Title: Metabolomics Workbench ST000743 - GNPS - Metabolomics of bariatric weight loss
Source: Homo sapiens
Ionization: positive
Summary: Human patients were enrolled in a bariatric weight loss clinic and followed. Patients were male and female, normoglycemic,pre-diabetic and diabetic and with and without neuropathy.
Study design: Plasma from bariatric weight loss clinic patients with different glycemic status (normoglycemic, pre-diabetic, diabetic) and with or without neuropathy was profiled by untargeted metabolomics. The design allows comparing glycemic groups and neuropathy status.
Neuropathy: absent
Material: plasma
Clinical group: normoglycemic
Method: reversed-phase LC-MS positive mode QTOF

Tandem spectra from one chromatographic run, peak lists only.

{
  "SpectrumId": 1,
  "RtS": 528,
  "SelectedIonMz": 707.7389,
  "mass_to_charge": [59.0627,88.1123,184.0744,316.2195,328.0811,429.2556,524.4651,548.4851,578.5141,620.6447,620.6682,648.5294,690.6788,707.7391],
  "height": [2,19,3,3,2,8,7,4,3,8,3,4,5,100]
}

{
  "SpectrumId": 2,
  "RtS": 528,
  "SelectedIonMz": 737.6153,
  "mass_to_charge": [59.0630,88.1137,264.2698,432.2768,579.5239,579.5631,632.6262,632.6553,650.6498,677.5029,702.5521,720.5707,720.6284,737.6108],
  "height": [5,9,2,2,5,2,3,3,5,2,1,4,3,100]
}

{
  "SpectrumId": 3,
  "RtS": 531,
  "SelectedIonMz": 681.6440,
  "mass_to_charge": [495.2649,496.2673,551.3311,552.3309,607.3962,608.3943,663.6515,664.4550],
  "height": [4,10,3,14,3,23,6,100]
}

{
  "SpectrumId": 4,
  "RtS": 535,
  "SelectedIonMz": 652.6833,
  "mass_to_charge": [264.2682,265.2717,266.2746,283.2808,616.6295,632.6284,634.6407],
  "height": [12,18,6,3,10,2,100]
}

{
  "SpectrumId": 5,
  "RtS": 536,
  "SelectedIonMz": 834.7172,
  "mass_to_charge": [355.0714,356.0715,357.0687,535.4333,537.4549,547.4677,549.4855,561.4521,563.4697,575.5014,589.4808,651.5313,817.7009,834.7067],
  "height": [5,5,4,8,7,15,7,9,16,6,5,4,5,100]
}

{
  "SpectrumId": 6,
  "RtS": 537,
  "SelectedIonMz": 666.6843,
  "mass_to_charge": [59.0623,265.2741,267.2841,278.2852,279.2867,280.2924,369.3522,498.2747,609.3903,630.6265,630.6459,631.6118,648.6534,649.5839],
  "height": [5,5,4,11,9,5,21,4,4,6,10,13,100,6]
}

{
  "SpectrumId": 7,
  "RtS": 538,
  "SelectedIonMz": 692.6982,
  "mass_to_charge": [59.0623,301.1407,302.1449,413.2667,414.2678,634.6482,657.5748,657.6437,674.6475,690.5005,692.7031],
  "height": [8,12,8,27,40,3,2,2,1,1,100]
}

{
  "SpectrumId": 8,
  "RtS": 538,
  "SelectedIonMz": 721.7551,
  "mass_to_charge": [59.0621,88.1131,369.3549,370.3548,397.2746,451.2107,576.5115,580.5356,634.6566,686.6060,686.6464,704.5686,719.2588,721.7554],
  "height": [7,23,6,8,9,3,2,7,13,2,2,2,2,100]
}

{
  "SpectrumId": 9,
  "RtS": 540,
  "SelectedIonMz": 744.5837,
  "mass_to_charge": [184.0755,308.2906,310.3044,339.3087,471.3128,603.5140,603.5364,603.5593,686.6457,699.5651,699.6105,727.3548,727.5517,744.5873],
  "height": [7,2,2,2,4,2,2,3,11,4,4,2,2,100]
}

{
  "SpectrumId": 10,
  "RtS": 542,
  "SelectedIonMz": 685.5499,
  "mass_to_charge": [183.1756,317.2109,369.3491,411.3474,412.3500,439.3785,440.3827,467.4090,468.4143,495.4404,496.4412,524.4752,683.4208],
  "height": [4,7,10,16,30,44,82,42,100,21,63,11,3]
}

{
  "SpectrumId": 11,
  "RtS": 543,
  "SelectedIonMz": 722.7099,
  "mass_to_charge": [59.0626,425.3649,449.3600,451.3724,507.4404,521.4542,533.4576,547.4739,561.4885,575.5060,607.5647,646.6433,705.4761,722.7125],
  "height": [8,4,2,2,1,2,2,2,2,2,3,2,2,100]
}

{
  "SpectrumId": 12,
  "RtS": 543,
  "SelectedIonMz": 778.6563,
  "mass_to_charge": [221.0474,237.0430,461.2902,473.3154,473.3347,549.4892,575.5051,577.5278,617.1733,725.6123,743.6249,761.6174,761.6459,778.6490],
  "height": [9,3,4,4,6,12,39,5,3,6,43,7,4,100]
}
